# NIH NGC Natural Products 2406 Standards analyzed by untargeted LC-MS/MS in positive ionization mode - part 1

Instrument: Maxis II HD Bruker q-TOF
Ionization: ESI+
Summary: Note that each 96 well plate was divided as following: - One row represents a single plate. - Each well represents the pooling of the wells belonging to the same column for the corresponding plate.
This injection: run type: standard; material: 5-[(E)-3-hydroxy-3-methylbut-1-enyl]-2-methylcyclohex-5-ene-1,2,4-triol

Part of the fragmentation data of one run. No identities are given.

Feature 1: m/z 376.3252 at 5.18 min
71.0803 7
78.9280 7
79.0206 100
93.0705 6
256.8675 4
298.2764 5
298.3124 65
299.3115 18

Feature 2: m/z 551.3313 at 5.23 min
86.0726 2
92.0549 3
173.0380 3
249.0695 42
251.0334 3
270.3123 3
272.1838 7
302.7089 5
305.1270 58
306.1277 10
320.6808 4
354.3715 3
360.8680 4
361.1405 6
361.1918 100
362.2048 7
417.2555 73
418.2592 14
432.1037 7
473.3181 60
474.2343 2
474.3143 17

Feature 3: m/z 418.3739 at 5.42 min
88.0750 12
340.3588 100
341.3616 13

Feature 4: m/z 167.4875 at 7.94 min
78.0121 16
84.0128 9
84.9563 7
88.0090 18
88.9672 9
90.0037 10
90.9939 14
92.9884 16
100.0012 87
101.0014 49
101.9974 100
108.0186 37
109.0063 61
111.0014 10
115.9845 9
116.0168 8
120.9818 18
128.9717 7
135.9156 14
138.0170 14
139.0170 9
156.9392 15

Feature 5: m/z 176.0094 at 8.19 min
76.9974 14
77.9867 4
79.0182 2
86.0020 20
86.9990 18
95.0085 100
95.9985 6
99.0008 3
100.9804 4
104.0160 14
105.0113 5
107.9893 3
109.9815 4
114.0130 5
115.9506 4
116.0067 27
116.9965 5
118.9897 4
125.0108 10

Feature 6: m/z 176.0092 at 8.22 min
76.9983 6
82.9675 3
86.0033 43
86.0411 4
86.9922 16
88.0012 3
88.9902 3
94.9347 2
95.0085 100
95.9985 11
102.9513 3
104.0128 19
107.0008 12
108.0105 3
109.9877 3
116.0057 25
120.9626 5
146.0028 3

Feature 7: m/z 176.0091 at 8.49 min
76.9965 13
77.9841 4
86.0022 36
86.9929 10
93.1183 5
94.9071 3
95.0085 100
95.0822 4
96.0010 6
104.0143 49
109.9903 5
118.9438 4
125.0104 10
129.0066 3
137.0037 2
146.0025 4
